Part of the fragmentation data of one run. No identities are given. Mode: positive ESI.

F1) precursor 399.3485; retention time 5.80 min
**S (above 25% of base peak)** 296.296
**M (5-25%)** 173.133 201.158 297.138 297.299 330.233 338.197 339.199 341.208 357.190 363.202 380.318 381.335 399.351

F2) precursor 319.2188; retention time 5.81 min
**S (above 25% of base peak)** 273.221 317.210
**M (5-25%)** 145.102 163.146 165.129 173.133 195.104 217.158 255.211 256.210 271.207 274.219 299.200 301.214

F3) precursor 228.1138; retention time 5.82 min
**S (above 25% of base peak)** 96.119 153.092 161.965 177.065 210.192

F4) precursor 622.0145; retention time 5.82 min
**S (above 25% of base peak)** 133.084 148.112 161.095 303.135 309.942 319.235 332.934 374.764 413.968 585.371 619.398 619.543 620.365 620.390

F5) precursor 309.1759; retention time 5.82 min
**S (above 25% of base peak)** 132.086 161.132 163.148 179.149 186.045 207.133 245.228 248.816 271.184 273.230 277.254 278.040 290.890 291.233

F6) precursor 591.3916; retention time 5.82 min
**S (above 25% of base peak)** 117.088 257.243 319.228 321.230 356.155 386.127 388.340 499.075 509.320 518.692 534.784 588.377 588.454 589.363

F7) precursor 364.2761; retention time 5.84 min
**S (above 25% of base peak)** 319.226
**M (5-25%)** 199.144 203.064 221.025 229.193 255.205 265.256 273.223 275.240 320.228 322.144 346.183 357.184 359.243

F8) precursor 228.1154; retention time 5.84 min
**S (above 25% of base peak)** 228.118
**M (5-25%)** 97.065 107.073 163.145 186.070 187.170 190.006 215.146

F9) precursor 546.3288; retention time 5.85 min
**S (above 25% of base peak)** 228.121
**M (5-25%)** 229.119
**W (below 5%)** 103.074 145.118 226.101 226.136 302.054 337.223 341.212 500.375 526.405 532.288 544.329 544.381

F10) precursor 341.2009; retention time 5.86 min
**S (above 25% of base peak)** 145.010 191.175 313.179 314.871 323.192 324.202 339.191
**M (5-25%)** 329.942 338.232 338.393

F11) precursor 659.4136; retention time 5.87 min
**S (above 25% of base peak)** 341.210
**M (5-25%)** 133.087 270.242 323.201 342.211 342.241 351.290 382.158 401.307 449.271 529.293 541.231 619.342 650.917

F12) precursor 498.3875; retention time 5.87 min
**S (above 25% of base peak)** 113.023 133.081 151.112 161.137 187.145 409.314 413.327 450.200 456.320 458.221 463.345 481.361 482.372 496.294

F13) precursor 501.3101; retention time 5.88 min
**S (above 25% of base peak)** 187.148 189.161 247.175 282.226 395.292 409.310 413.318 419.293 437.300 455.311 456.322 459.210 483.312 498.398

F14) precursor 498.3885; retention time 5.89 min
**S (above 25% of base peak)** 133.088 191.124 205.142 228.118 270.253 279.157 408.265 409.305 411.327 413.322 437.299 455.328 456.324 484.275

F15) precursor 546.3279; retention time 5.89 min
**S (above 25% of base peak)** 228.122
**M (5-25%)** 167.094 181.048 187.145 228.091 249.182 265.164 323.193 335.056 341.213 342.212 433.466 458.185 543.439

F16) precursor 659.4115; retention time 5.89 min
**S (above 25% of base peak)** 341.208 342.212
**M (5-25%)** 161.119 177.119 185.196 195.106 270.249 303.236 320.188 323.205 339.197 340.192 560.416 604.435

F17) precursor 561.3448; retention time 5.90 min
**S (above 25% of base peak)** 177.111 221.137 228.119 357.212 523.303 559.373
**M (5-25%)** 133.084 134.086 200.120 206.137 292.170 299.183 352.261 559.318

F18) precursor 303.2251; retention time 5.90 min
**S (above 25% of base peak)** 109.100 123.115 147.118 179.108 193.122 201.162 257.226 301.217
**M (5-25%)** 133.101 145.101 149.134 205.121 255.213 258.231

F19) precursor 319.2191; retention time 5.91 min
**S (above 25% of base peak)** 191.137 215.183 255.209 257.228 261.140 271.209 272.207 273.221 301.213 303.234 317.213
**M (5-25%)** 173.121 177.123 191.107

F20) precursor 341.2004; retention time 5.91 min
**S (above 25% of base peak)** 174.023 278.938 301.241 323.201 339.190 339.214 339.350
**M (5-25%)** 127.989 237.169 267.046 278.999 280.219 323.866 324.215

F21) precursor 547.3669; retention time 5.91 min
**S (above 25% of base peak)** 228.120
**M (5-25%)** 133.085 155.091 161.126 166.092 176.070 308.722 341.226 342.316 425.218 466.280 512.371 540.054 540.779

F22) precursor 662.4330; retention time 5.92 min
**S (above 25% of base peak)** 341.209 343.219
**M (5-25%)** 221.160 317.214 319.228 323.195 342.211 382.239 384.251 486.324 549.111 567.303 660.420 660.489

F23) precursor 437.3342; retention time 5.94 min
**S (above 25% of base peak)** 89.059 141.143 172.183 185.119 185.189 229.216 235.152 247.182 261.135 319.228 325.217 375.188 415.244 420.341

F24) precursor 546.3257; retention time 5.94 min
**S (above 25% of base peak)** 228.120 544.382
**M (5-25%)** 103.076 117.090 133.088 221.145 229.121 230.125 319.225 320.227 498.325
**W (below 5%)** 343.209 411.213 533.304

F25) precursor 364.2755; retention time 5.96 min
**S (above 25% of base peak)** 319.226 320.232
**M (5-25%)** 111.047 167.142 182.160 198.131 226.946 255.214 275.243 300.191 319.282 322.189 336.222 343.699

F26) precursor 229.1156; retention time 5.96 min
**S (above 25% of base peak)** 107.086 192.145 204.969

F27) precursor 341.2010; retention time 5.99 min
**S (above 25% of base peak)** 113.098 138.907 164.155 188.083 209.105 211.887 223.074 240.230 298.148 301.171 310.210 319.216 339.204
**M (5-25%)** 143.004

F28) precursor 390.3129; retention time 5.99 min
**S (above 25% of base peak)** 240.232
**M (5-25%)** 212.236 241.235 362.328

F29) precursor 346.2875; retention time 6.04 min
**S (above 25% of base peak)** 240.233 241.235
**M (5-25%)** 163.076 186.829 212.238 230.052 254.248 277.138 302.268 305.256 317.069 318.295 323.089 344.227

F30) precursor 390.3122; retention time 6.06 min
**S (above 25% of base peak)** 240.232
**M (5-25%)** 122.069 124.034 183.123 206.060 212.244 223.084 242.241 269.180 277.091 358.238 362.336 372.265 388.690

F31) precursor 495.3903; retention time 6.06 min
**S (above 25% of base peak)** 254.248 255.250
**M (5-25%)** 89.059 240.231 256.255 448.360 478.379 492.393 493.391
**W (below 5%)** 241.249 254.289 451.384 493.324

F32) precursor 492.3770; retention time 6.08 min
**S (above 25% of base peak)** 254.246
**M (5-25%)** 255.250 448.361

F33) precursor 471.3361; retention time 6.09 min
**S (above 25% of base peak)** 189.160 191.182 201.165 217.104 219.174 247.168 407.335 435.326 436.329 453.336
**M (5-25%)** 205.164 215.177 235.169 425.338

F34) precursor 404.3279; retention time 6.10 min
**S (above 25% of base peak)** 254.249
**M (5-25%)** 255.249
**W (below 5%)** 147.117 163.146 205.181 213.244 216.131 245.020 281.189 293.130 294.178 341.185 362.327 365.150

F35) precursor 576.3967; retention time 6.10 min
**S (above 25% of base peak)** 103.069 111.021 163.152 167.107 193.045 228.119 233.185 253.210 301.221 385.087 386.088 559.390 573.359 573.402

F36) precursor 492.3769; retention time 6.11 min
**S (above 25% of base peak)** 200.183 254.251 255.257 402.225 486.352
**M (5-25%)** 113.139 147.090 186.125 222.126 335.220 449.099 472.237 475.243 490.311

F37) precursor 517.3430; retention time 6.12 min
**S (above 25% of base peak)** 189.166 277.215 331.192 375.219 393.320 411.318 457.333 471.345 472.347 499.347 514.379 515.278 515.314 515.353

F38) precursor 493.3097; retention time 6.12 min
**S (above 25% of base peak)** 493.314
**M (5-25%)** 133.087 184.204 187.158 254.249 259.231 288.192 323.242 459.296 478.368 484.307 491.303
**W (below 5%)** 273.259 301.127

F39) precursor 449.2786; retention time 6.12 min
**S (above 25% of base peak)** 87.044 134.108 199.095 229.076 240.233 254.248 255.248 263.207 283.151 335.147 353.239 375.699 427.147 434.317

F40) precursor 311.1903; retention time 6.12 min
**S (above 25% of base peak)** 159.085 175.148 191.177 211.062 228.126 233.166 251.195 271.117 293.173
**M (5-25%)** 247.081

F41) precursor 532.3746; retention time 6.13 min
**S (above 25% of base peak)** 493.327
**M (5-25%)** 133.078 151.074 165.128 176.124 213.075 228.119 253.197 432.406 449.348 471.375 530.235 530.326 532.372

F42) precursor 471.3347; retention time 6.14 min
**S (above 25% of base peak)** 107.084 173.133 179.138 201.168 213.166 215.180 241.195 261.184 407.338 410.314 435.325 436.328 453.337 454.337

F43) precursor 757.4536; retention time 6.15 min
**S (above 25% of base peak)** 133.084 143.072 206.165 219.123 247.028 289.149 419.220 587.368 591.238 657.387 682.447 685.375 742.583 755.476

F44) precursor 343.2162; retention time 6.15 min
**S (above 25% of base peak)** 119.046 199.156 325.210 326.216 341.207
**M (5-25%)** 135.114 141.977 164.075 177.162 202.150 251.181 305.259 325.120 327.746

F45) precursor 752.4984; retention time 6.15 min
**S (above 25% of base peak)** 89.058 131.068 133.086 134.089 175.142 185.026 213.145 277.216 282.889 334.156 380.159 454.181 626.398 713.379

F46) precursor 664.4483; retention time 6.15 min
**S (above 25% of base peak)** 122.064 133.087 147.082 195.098 203.131 259.204 277.212 278.211 303.235 343.220 344.232 516.385 605.416 647.440

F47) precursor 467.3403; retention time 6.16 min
**S (above 25% of base peak)** 119.087 176.149 189.160 201.163 214.165 219.174 261.190 407.333 408.338
**M (5-25%)** 175.147 213.162 249.186 250.185 449.342

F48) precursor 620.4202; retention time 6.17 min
**S (above 25% of base peak)** 89.061 122.069 133.085 177.113 233.185 277.217 320.228 321.234 331.948 343.217 580.148 585.410 603.403 604.409

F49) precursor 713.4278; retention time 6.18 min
**S (above 25% of base peak)** 209.116 215.112 241.213 242.106 370.161 371.123 382.282 531.660 594.137 648.772 672.387 678.406 710.451 711.446

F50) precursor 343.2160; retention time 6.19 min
**S (above 25% of base peak)** 325.215 341.212
**M (5-25%)** 341.264
**W (below 5%)** 186.040 190.016 221.094 282.208 300.858 304.237 305.208 318.186 326.219 327.226 341.173

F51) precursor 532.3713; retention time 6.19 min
**S (above 25% of base peak)** 177.111 233.189 471.313 515.355
**M (5-25%)** 133.085 160.117 265.163 274.173 363.330 384.310 473.359 491.320 516.351 529.339

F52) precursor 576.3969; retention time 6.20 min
**S (above 25% of base peak)** 83.049 103.041 113.059 133.085 228.116 254.141 263.183 332.163 347.196 353.216 517.364 559.383 573.336 574.786

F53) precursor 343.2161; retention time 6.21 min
**S (above 25% of base peak)** 325.213
**M (5-25%)** 326.220 341.212 341.266
**W (below 5%)** 131.082 140.064 168.036 226.125 229.130 255.222 257.223 262.871 279.202 298.220

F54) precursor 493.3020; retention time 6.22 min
**S (above 25% of base peak)** 121.063 123.072 157.125 160.080 218.201 229.214 240.229 259.227 289.198 332.130 356.183 437.350 451.352 476.194

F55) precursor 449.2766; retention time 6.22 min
**S (above 25% of base peak)** 87.040 147.100 185.188 229.216 237.049 240.240 287.257 298.100 317.269 319.222 331.282 341.231 365.151 431.095

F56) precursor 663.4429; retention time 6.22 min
**S (above 25% of base peak)** 325.211 343.223
**M (5-25%)** 122.067 201.085 219.157 297.227 341.207 344.230 505.276 535.311 648.450 651.400 661.381 663.453

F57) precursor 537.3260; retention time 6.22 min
**S (above 25% of base peak)** 89.057 133.087 144.083 157.086 165.110 221.062 227.199 240.240 243.109 323.206 336.226 518.149 535.286
**M (5-25%)** 103.076

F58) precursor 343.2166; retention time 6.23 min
**S (above 25% of base peak)** 325.213
**M (5-25%)** 326.219 341.214
**W (below 5%)** 255.209 327.215

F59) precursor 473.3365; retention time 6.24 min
**S (above 25% of base peak)** 473.342
**M (5-25%)** 227.202
**W (below 5%)** 89.062 95.084 147.100 177.112 185.130 193.161 235.171 437.344 438.336 455.352 456.367 470.354

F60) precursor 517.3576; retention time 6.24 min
**S (above 25% of base peak)** 89.058 106.073 122.068 211.123 227.205 228.204 277.222 287.255 403.239 481.257 500.299 514.346 515.327 515.359

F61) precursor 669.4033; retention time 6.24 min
**S (above 25% of base peak)** 247.211 317.211 317.699 325.214 326.228 343.221 345.227 351.247 353.209 365.203 497.299 597.337 656.118 666.461

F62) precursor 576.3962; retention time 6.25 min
**S (above 25% of base peak)** 133.076 201.161 222.137 267.170 347.160 383.163 447.248 449.258 475.210 559.382 573.854 574.337 574.387 574.843

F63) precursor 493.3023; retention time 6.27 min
**S (above 25% of base peak)** 83.085 95.085 103.075 109.107 133.085 159.078 175.117 183.168 185.192 187.146 227.200 253.166 265.162 331.260

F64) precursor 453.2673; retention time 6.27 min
**S (above 25% of base peak)** 133.085 227.200 229.221 451.359
**M (5-25%)** 161.134 173.131 191.131 228.201 228.240 323.212 325.217 333.145 365.138 450.297

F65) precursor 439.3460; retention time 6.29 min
**S (above 25% of base peak)** 89.061 95.084 109.099 110.106 133.097 161.113 161.132 188.102 201.162 227.198 228.204 237.182 297.251 357.274

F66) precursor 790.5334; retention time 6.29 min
**S (above 25% of base peak)** 227.201
**M (5-25%)** 133.088 177.110 228.206
**W (below 5%)** 131.073 177.092 179.127 266.053 271.223 283.197 379.716 729.480 773.539 787.499

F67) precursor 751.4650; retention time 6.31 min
**S (above 25% of base peak)** 748.511 749.503
**M (5-25%)** 89.065 133.087 135.106 227.199 228.203 247.204 291.234 389.253 396.264 551.306 620.399 747.530

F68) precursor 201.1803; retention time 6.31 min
**S (above 25% of base peak)** 83.079 89.064 103.077 107.083 109.102 110.106 117.092 121.104 131.105 141.934 181.161 182.945

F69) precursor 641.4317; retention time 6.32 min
**S (above 25% of base peak)** 227.201
**M (5-25%)** 228.204 639.407
**W (below 5%)** 133.086 177.112 271.226 359.285 639.884

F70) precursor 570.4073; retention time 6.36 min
**S (above 25% of base peak)** 227.199
**M (5-25%)** 89.059 228.205 553.392 554.396
**W (below 5%)** 134.091 177.111 202.112 233.068 291.217 463.252 493.299 507.295 562.877

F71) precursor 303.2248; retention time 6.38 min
**S (above 25% of base peak)** 109.101 173.131 193.122 257.227
**M (5-25%)** 133.102 147.115 159.115 179.104 194.126 201.163 202.165 205.121 258.229 285.224

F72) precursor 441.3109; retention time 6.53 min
**S (above 25% of base peak)** 315.179
**M (5-25%)** 89.058 133.086 165.093 209.117 247.205 271.151 291.227 316.184 416.172 423.325 439.187
**W (below 5%)** 336.257 397.296

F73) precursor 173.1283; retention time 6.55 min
**S (above 25% of base peak)** 173.132
**M (5-25%)** 128.952 131.067 131.085 149.945

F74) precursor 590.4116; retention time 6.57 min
**S (above 25% of base peak)** 133.086 165.089 177.113 209.115 247.207 291.233 448.265 573.398 574.411
**M (5-25%)** 121.065 178.116 248.203 273.223 588.410

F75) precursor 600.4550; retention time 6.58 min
**S (above 25% of base peak)** 133.083 415.249 597.387
**M (5-25%)** 135.114 145.045 177.114 185.156 243.125 375.194 382.709 416.254 509.233 510.200 542.367

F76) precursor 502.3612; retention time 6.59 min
**S (above 25% of base peak)** 485.351 486.355
**M (5-25%)** 89.060 90.081 121.065 134.095 171.172 177.111 271.157 291.236 359.205 467.221 487.342 499.343

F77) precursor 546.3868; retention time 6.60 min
**S (above 25% of base peak)** 529.377
**M (5-25%)** 127.154 128.153 165.086 209.115 247.202 291.232 325.063 397.243 530.376 532.380 543.366 544.315 544.367

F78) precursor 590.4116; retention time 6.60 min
**S (above 25% of base peak)** 133.086 215.025 247.216 291.227 573.400 574.399
**M (5-25%)** 135.116 149.096 209.118 255.164 292.230 292.287 447.254 479.309

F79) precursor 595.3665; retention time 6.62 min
**S (above 25% of base peak)** 125.080 145.122 187.127 205.149 235.133 254.247 259.234 260.229 338.254 377.222 445.703 480.290 557.297 592.378

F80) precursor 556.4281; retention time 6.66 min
**S (above 25% of base peak)** 539.414 540.413
**M (5-25%)** 133.087 165.090 170.201 177.111 185.155 265.161 371.229 372.237 519.341
**W (below 5%)** 159.046 256.111 257.238

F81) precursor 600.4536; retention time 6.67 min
**S (above 25% of base peak)** 115.074 151.169 177.114 232.189 301.269 329.278 366.690 487.216 583.453 585.441 587.415 597.460 598.396
**M (5-25%)** 97.103

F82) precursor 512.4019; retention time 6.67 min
**S (above 25% of base peak)** 133.086 495.390 496.388
**M (5-25%)** 89.060 117.089 177.110 221.138 257.250 301.274 327.198 407.332 497.391 510.332
**W (below 5%)** 309.191

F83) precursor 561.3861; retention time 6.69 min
**S (above 25% of base peak)** 89.061 133.085 165.091 305.246 543.389 544.387 559.375
**M (5-25%)** 89.041 158.093 177.108 178.112 191.128 253.093 437.326

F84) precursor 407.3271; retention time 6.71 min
**S (above 25% of base peak)** 89.057 133.085 134.090 151.095 177.116 213.218 221.140 239.149 257.247 301.275 363.311
**M (5-25%)** 184.088 208.032 365.197

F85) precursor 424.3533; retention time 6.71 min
**S (above 25% of base peak)** 407.340 408.339
**M (5-25%)** 89.060 133.085 147.101 173.136 180.122 191.129 207.169 233.033 249.180 257.253 269.243 383.181

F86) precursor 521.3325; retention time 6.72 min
**S (above 25% of base peak)** 177.113 189.174 206.015 267.176 270.318 298.347 421.223 443.348 518.372 519.334
**M (5-25%)** 265.008 275.123 395.076 462.291

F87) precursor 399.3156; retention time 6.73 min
**S (above 25% of base peak)** 175.146 205.158 399.321
**M (5-25%)** 99.078 119.085 125.097 161.135 177.162 181.164 191.145 203.182 323.197 359.295 381.323

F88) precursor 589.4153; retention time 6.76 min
**S (above 25% of base peak)** 85.098 133.090 191.140 209.114 271.140 305.241 385.181 407.201 425.280 490.977 552.318 570.275 572.436 587.414

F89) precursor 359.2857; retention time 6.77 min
**S (above 25% of base peak)** 135.116 341.284
**M (5-25%)** 95.085 113.096 161.136 164.115 171.135 187.146 205.156 245.189 281.240 285.212 315.271 342.293

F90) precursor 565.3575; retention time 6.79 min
**S (above 25% of base peak)** 229.214 263.203 287.257 359.216 425.212 487.365 549.309 552.928 562.369 562.875 563.375 563.856
**M (5-25%)** 127.154 491.400

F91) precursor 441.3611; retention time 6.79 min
**S (above 25% of base peak)** 89.068 107.083 111.117 149.132 167.107 177.109 177.160 199.129 219.210 296.193 337.150 351.201 421.354 423.358

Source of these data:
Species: Homo sapiens
Instrument: maXis
Preparation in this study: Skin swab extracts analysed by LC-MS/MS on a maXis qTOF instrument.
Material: skin swab extract
Project: skin swabs
